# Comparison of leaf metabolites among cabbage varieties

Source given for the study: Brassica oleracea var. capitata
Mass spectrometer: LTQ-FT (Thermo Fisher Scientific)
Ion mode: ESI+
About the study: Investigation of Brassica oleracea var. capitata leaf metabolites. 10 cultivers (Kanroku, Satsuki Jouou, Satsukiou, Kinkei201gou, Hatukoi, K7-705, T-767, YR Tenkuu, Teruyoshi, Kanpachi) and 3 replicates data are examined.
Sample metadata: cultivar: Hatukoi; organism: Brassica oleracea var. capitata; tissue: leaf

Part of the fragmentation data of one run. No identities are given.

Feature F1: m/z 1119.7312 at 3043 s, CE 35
mz | 1092.331 | 1091.608 | 1089.495 | 1075.672 | 1008.539 | 962.634 | 948.814 | 911.273 | 910.187 | 896.703 | 877.649 | 732.290 | 614.247 | 588.723
Relative | 18 | 100 | 21 | 62 | 42 | 17 | 13 | 8 | 12 | 10 | 12 | 12 | 9 | 8

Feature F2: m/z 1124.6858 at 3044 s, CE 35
mz | 1106.652 | 1105.679 | 1096.638 | 1095.639 | 1066.644 | 1065.705 | 1038.668 | 1037.699 | 995.614 | 994.572 | 863.574
Relative | 24 | 23 | 4 | 2 | 100 | 95 | 4 | 3 | 7 | 7 | 2

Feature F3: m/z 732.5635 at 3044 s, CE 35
mz | 714.492 | 620.481 | 612.370 | 575.549 | 574.187 | 570.965 | 570.319 | 552.442 | 529.178 | 520.358 | 519.287 | 455.470 | 454.366 | 453.242
Relative | 7 | 12 | 5 | 36 | 4 | 9 | 100 | 19 | 5 | 25 | 7 | 4 | 9 | 15

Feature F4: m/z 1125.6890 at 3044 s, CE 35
mz | 1107.666 | 1106.676 | 1097.708 | 1096.703 | 1067.651 | 1066.745 | 1066.138 | 1039.681 | 1038.546 | 996.576 | 995.607 | 864.569
Relative | 23 | 27 | 4 | 4 | 93 | 100 | 24 | 4 | 4 | 7 | 8 | 3

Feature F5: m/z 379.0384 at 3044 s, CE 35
mz | 310.981 | 309.978
Relative | 100 | 33

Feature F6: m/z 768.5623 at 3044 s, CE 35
mz | 751.524 | 749.987 | 733.550 | 696.485 | 656.487 | 655.381 | 638.415 | 625.385 | 589.491 | 582.371 | 571.442 | 559.267 | 558.284 | 491.216
Relative | 9 | 7 | 13 | 14 | 60 | 47 | 12 | 10 | 100 | 10 | 22 | 15 | 8 | 18

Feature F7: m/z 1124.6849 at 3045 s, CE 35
mz | 1106.646 | 1105.665 | 1096.680 | 1066.652 | 1065.630 | 1038.656 | 1037.635 | 995.677 | 994.561 | 864.428 | 863.514
Relative | 25 | 12 | 4 | 100 | 55 | 4 | 2 | 6 | 4 | 3 | 2

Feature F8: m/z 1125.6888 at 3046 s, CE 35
mz | 1107.706 | 1106.662 | 1097.722 | 1096.675 | 1067.631 | 1066.617 | 1039.662 | 1038.652 | 996.582 | 995.701 | 899.575
Relative | 21 | 22 | 3 | 4 | 70 | 100 | 3 | 3 | 4 | 6 | 2

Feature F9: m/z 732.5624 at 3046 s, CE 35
mz | 715.139 | 714.287 | 620.509 | 612.288 | 611.196 | 575.502 | 570.445 | 552.453 | 534.250 | 520.381 | 519.284 | 454.254 | 453.390 | 442.390
Relative | 7 | 21 | 25 | 4 | 7 | 39 | 100 | 5 | 4 | 34 | 6 | 19 | 14 | 5

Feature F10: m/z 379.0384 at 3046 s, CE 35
mz | 310.994 | 309.977
Relative | 100 | 32

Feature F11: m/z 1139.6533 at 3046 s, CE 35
mz | 1121.625 | 1111.679 | 1081.612 | 1053.586 | 1010.634
Relative | 37 | 2 | 100 | 3 | 3

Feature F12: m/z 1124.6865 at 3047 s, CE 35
mz | 1106.622 | 1105.612 | 1096.651 | 1095.641 | 1066.642 | 1065.648 | 1038.749 | 1037.662 | 995.637 | 994.621 | 863.386
Relative | 23 | 21 | 3 | 4 | 81 | 100 | 3 | 3 | 6 | 8 | 2

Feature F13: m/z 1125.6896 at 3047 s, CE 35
mz | 1107.703 | 1106.648 | 1097.728 | 1096.704 | 1067.634 | 1066.593 | 1039.625 | 1038.634 | 996.590 | 995.567 | 864.568
Relative | 19 | 22 | 2 | 4 | 67 | 100 | 3 | 3 | 4 | 7 | 2

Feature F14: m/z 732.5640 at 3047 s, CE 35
mz | 714.438 | 653.357 | 622.621 | 620.409 | 611.317 | 610.686 | 575.497 | 570.348 | 552.326 | 547.329 | 520.244 | 519.371 | 454.327 | 453.303
Relative | 15 | 5 | 5 | 18 | 4 | 4 | 32 | 100 | 16 | 7 | 32 | 11 | 13 | 9

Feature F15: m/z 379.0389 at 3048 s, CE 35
mz | 310.983 | 310.007
Relative | 100 | 30

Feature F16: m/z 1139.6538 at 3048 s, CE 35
mz | 1121.566 | 1111.600 | 1081.593 | 1053.610 | 1010.620
Relative | 35 | 3 | 100 | 3 | 3

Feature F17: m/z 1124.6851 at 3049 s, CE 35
mz | 1106.659 | 1105.662 | 1096.712 | 1095.535 | 1066.651 | 1065.677 | 1038.698 | 1037.703 | 995.575 | 994.551 | 864.561 | 863.506
Relative | 26 | 18 | 4 | 2 | 100 | 84 | 4 | 3 | 7 | 6 | 2 | 2

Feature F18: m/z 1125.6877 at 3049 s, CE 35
mz | 1107.693 | 1106.609 | 1097.688 | 1096.657 | 1067.696 | 1066.805 | 1065.998 | 1063.738 | 1039.682 | 1038.615 | 996.728 | 995.646
Relative | 30 | 16 | 4 | 3 | 100 | 85 | 11 | 2 | 5 | 3 | 8 | 6

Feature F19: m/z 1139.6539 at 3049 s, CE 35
mz | 1121.645 | 1081.588 | 1053.555 | 1010.493
Relative | 37 | 100 | 3 | 3

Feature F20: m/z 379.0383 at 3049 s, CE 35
mz | 310.970 | 309.996
Relative | 100 | 31

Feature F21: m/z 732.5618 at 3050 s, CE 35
mz | 714.492 | 622.269 | 620.436 | 612.403 | 610.837 | 593.297 | 575.383 | 570.386 | 552.550 | 521.295 | 520.432 | 519.315 | 454.326 | 453.130
Relative | 17 | 14 | 44 | 21 | 7 | 9 | 45 | 100 | 7 | 8 | 26 | 22 | 26 | 18

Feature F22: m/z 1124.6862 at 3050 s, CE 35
mz | 1106.619 | 1105.614 | 1096.671 | 1095.674 | 1066.632 | 1065.613 | 1038.647 | 1037.822 | 995.641 | 994.662
Relative | 25 | 12 | 3 | 2 | 100 | 53 | 3 | 3 | 7 | 5

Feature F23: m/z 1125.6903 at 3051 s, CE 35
mz | 1107.695 | 1106.633 | 1097.746 | 1096.582 | 1067.626 | 1066.590 | 1039.709 | 1038.761 | 996.647 | 995.654
Relative | 19 | 22 | 3 | 4 | 71 | 100 | 3 | 3 | 5 | 7

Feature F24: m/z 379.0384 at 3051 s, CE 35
mz | 310.975 | 309.995
Relative | 100 | 35

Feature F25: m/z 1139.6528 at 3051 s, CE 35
mz | 1121.545 | 1111.474 | 1081.618 | 1053.758 | 1010.613
Relative | 38 | 3 | 100 | 3 | 4

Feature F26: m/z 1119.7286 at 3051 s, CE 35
mz | 1093.282 | 1092.538 | 1091.511 | 1089.584 | 1075.655 | 1061.646 | 1013.465 | 1008.606 | 962.667 | 914.615 | 859.417 | 749.327 | 654.421 | 602.552
Relative | 27 | 27 | 100 | 20 | 36 | 15 | 16 | 39 | 51 | 14 | 23 | 16 | 30 | 15

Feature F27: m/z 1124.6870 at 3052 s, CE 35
mz | 1106.701 | 1105.791 | 1096.663 | 1095.605 | 1066.679 | 1065.781 | 1038.621 | 1037.615 | 995.555 | 994.571 | 863.516
Relative | 25 | 20 | 5 | 4 | 100 | 84 | 5 | 2 | 8 | 6 | 2

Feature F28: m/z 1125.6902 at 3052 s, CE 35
mz | 1107.658 | 1106.621 | 1097.773 | 1096.590 | 1067.671 | 1066.641 | 1039.697 | 1038.786 | 996.606 | 995.707
Relative | 28 | 18 | 4 | 2 | 100 | 82 | 4 | 3 | 6 | 6

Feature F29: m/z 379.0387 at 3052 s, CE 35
mz | 311.041 | 310.044
Relative | 100 | 35

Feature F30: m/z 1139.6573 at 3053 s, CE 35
mz | 1121.609 | 1111.604 | 1081.572 | 1053.594 | 1010.492
Relative | 36 | 3 | 100 | 3 | 4

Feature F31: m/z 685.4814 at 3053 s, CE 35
mz | 666.848 | 657.385 | 653.443 | 642.570 | 630.370 | 627.701 | 601.799 | 587.283 | 582.781 | 573.409 | 473.253 | 441.177 | 389.734 | 225.066
Relative | 100 | 34 | 37 | 31 | 28 | 42 | 27 | 77 | 47 | 89 | 30 | 28 | 29 | 34

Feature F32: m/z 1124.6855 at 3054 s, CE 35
mz | 1106.650 | 1105.655 | 1096.744 | 1095.688 | 1066.632 | 1065.713 | 1038.642 | 1037.696 | 995.714 | 994.626 | 898.541 | 864.606 | 863.446
Relative | 27 | 21 | 3 | 4 | 100 | 89 | 4 | 3 | 8 | 7 | 2 | 2 | 2

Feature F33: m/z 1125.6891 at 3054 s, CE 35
mz | 1107.718 | 1106.634 | 1097.631 | 1096.578 | 1067.644 | 1066.709 | 1065.922 | 1039.775 | 1038.781 | 996.594 | 995.598 | 899.546 | 864.566
Relative | 28 | 22 | 3 | 4 | 98 | 100 | 14 | 3 | 4 | 7 | 7 | 2 | 3

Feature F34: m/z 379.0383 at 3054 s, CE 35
mz | 310.988 | 309.994
Relative | 100 | 31

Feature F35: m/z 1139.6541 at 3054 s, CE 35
mz | 1121.611 | 1111.502 | 1081.563 | 1053.576 | 1010.586
Relative | 37 | 3 | 100 | 2 | 3

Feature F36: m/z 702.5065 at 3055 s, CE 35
mz | 683.571 | 671.180 | 637.774 | 560.141 | 557.802 | 519.772 | 503.331 | 498.163 | 490.114 | 447.312 | 419.358 | 392.430 | 389.200 | 347.202
Relative | 27 | 44 | 100 | 24 | 41 | 68 | 71 | 54 | 34 | 61 | 70 | 95 | 79 | 34

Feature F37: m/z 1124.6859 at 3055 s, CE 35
mz | 1106.691 | 1105.772 | 1096.699 | 1095.697 | 1066.632 | 1065.665 | 1061.685 | 1038.682 | 1037.685 | 995.659 | 994.621 | 863.506
Relative | 24 | 26 | 4 | 4 | 99 | 100 | 2 | 5 | 4 | 6 | 9 | 2

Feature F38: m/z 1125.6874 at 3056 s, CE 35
mz | 1107.651 | 1106.692 | 1097.702 | 1096.665 | 1067.628 | 1066.626 | 1039.668 | 1038.671 | 996.705 | 995.586
Relative | 18 | 22 | 2 | 3 | 66 | 100 | 2 | 3 | 4 | 7

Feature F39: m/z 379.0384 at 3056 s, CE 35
mz | 310.974 | 310.005
Relative | 100 | 31

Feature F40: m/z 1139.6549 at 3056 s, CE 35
mz | 1121.576 | 1111.648 | 1081.563 | 1053.607 | 1010.470
Relative | 39 | 3 | 100 | 3 | 4

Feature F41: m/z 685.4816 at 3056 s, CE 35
mz | 668.560 | 666.709 | 627.694 | 626.577 | 625.452 | 606.336 | 587.252 | 573.348 | 572.468 | 527.590 | 449.122 | 432.962 | 331.861 | 281.052
Relative | 89 | 62 | 63 | 67 | 74 | 41 | 47 | 56 | 83 | 75 | 39 | 40 | 100 | 58

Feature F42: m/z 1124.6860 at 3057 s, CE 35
mz | 1106.693 | 1105.652 | 1096.650 | 1067.720 | 1066.670 | 1065.654 | 1038.644 | 995.566 | 994.560
Relative | 27 | 10 | 4 | 3 | 100 | 45 | 4 | 7 | 3

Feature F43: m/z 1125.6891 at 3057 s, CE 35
mz | 1107.641 | 1106.601 | 1097.705 | 1096.600 | 1067.648 | 1066.582 | 1039.756 | 1038.654 | 996.643 | 995.633
Relative | 18 | 22 | 2 | 4 | 66 | 100 | 2 | 3 | 4 | 7

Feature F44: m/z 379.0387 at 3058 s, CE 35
mz | 310.956 | 309.966
Relative | 100 | 28

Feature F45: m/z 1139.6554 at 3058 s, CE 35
mz | 1121.575 | 1111.643 | 1082.529 | 1081.605 | 1053.655 | 1010.575
Relative | 39 | 3 | 2 | 100 | 3 | 4

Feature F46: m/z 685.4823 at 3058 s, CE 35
mz | 667.574 | 627.115 | 626.406 | 625.472 | 615.627 | 605.761 | 580.130 | 573.378 | 551.454 | 531.520 | 519.546 | 473.476 | 413.449 | 310.216
Relative | 25 | 18 | 49 | 71 | 29 | 55 | 11 | 100 | 39 | 34 | 36 | 32 | 22 | 14

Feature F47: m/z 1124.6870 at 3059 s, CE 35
mz | 1106.636 | 1105.667 | 1096.688 | 1095.549 | 1066.642 | 1065.662 | 1038.770 | 1037.678 | 995.707 | 994.560 | 864.474 | 863.533
Relative | 25 | 23 | 4 | 4 | 91 | 100 | 4 | 4 | 6 | 6 | 2 | 3

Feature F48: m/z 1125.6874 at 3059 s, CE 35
mz | 1107.630 | 1106.616 | 1097.725 | 1096.691 | 1067.659 | 1066.610 | 1039.654 | 1038.674 | 996.611 | 995.669 | 864.486
Relative | 18 | 22 | 2 | 3 | 67 | 100 | 3 | 3 | 4 | 5 | 2

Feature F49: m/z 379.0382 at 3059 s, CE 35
mz | 311.032 | 309.945
Relative | 100 | 32

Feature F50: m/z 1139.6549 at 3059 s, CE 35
mz | 1121.635 | 1111.681 | 1081.590 | 1053.501 | 1010.678
Relative | 43 | 4 | 100 | 3 | 4

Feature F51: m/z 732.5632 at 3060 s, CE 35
mz | 715.305 | 714.497 | 686.082 | 653.154 | 622.371 | 620.431 | 612.352 | 611.371 | 598.305 | 593.289 | 575.464 | 570.419 | 520.210 | 410.745
Relative | 7 | 16 | 6 | 13 | 16 | 35 | 9 | 7 | 6 | 7 | 39 | 100 | 13 | 6

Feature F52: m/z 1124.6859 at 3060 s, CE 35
mz | 1106.779 | 1105.796 | 1096.790 | 1095.696 | 1066.640 | 1065.658 | 1038.692 | 1037.616 | 995.593 | 994.590 | 863.397
Relative | 25 | 18 | 4 | 2 | 100 | 64 | 4 | 2 | 8 | 4 | 2

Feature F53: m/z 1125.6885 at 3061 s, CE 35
mz | 1107.668 | 1106.672 | 1097.690 | 1096.614 | 1067.656 | 1066.641 | 1039.708 | 1038.741 | 996.624 | 995.636 | 864.473
Relative | 17 | 23 | 3 | 3 | 65 | 100 | 3 | 3 | 5 | 8 | 2

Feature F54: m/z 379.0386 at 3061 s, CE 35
mz | 310.955 | 309.992
Relative | 100 | 31

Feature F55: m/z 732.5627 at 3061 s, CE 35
mz | 715.403 | 646.300 | 622.267 | 620.403 | 612.175 | 593.441 | 588.838 | 575.384 | 570.497 | 569.839 | 519.928 | 454.341 | 453.346 | 381.299
Relative | 7 | 5 | 23 | 34 | 9 | 8 | 5 | 39 | 100 | 17 | 5 | 8 | 10 | 6

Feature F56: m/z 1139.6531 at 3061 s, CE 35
mz | 1121.552 | 1111.641 | 1081.609 | 1053.626 | 1010.635
Relative | 40 | 3 | 100 | 4 | 4

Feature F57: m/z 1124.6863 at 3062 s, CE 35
mz | 1106.650 | 1105.742 | 1096.570 | 1066.652 | 1065.656 | 1038.631 | 995.541 | 994.594 | 864.490
Relative | 23 | 11 | 4 | 100 | 46 | 4 | 7 | 3 | 2

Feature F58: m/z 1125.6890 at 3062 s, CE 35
mz | 1107.682 | 1106.643 | 1097.673 | 1096.663 | 1067.640 | 1066.759 | 1066.052 | 1039.648 | 996.598 | 995.608
Relative | 34 | 13 | 4 | 2 | 100 | 64 | 12 | 3 | 8 | 5

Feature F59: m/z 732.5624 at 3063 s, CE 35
mz | 715.484 | 701.185 | 686.874 | 622.321 | 620.465 | 612.238 | 593.310 | 575.503 | 570.399 | 552.430 | 547.536 | 534.668 | 520.545 | 453.333
Relative | 3 | 3 | 3 | 10 | 15 | 8 | 3 | 22 | 100 | 7 | 2 | 5 | 3 | 7

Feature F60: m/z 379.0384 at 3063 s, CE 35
mz | 310.963 | 309.962
Relative | 100 | 34
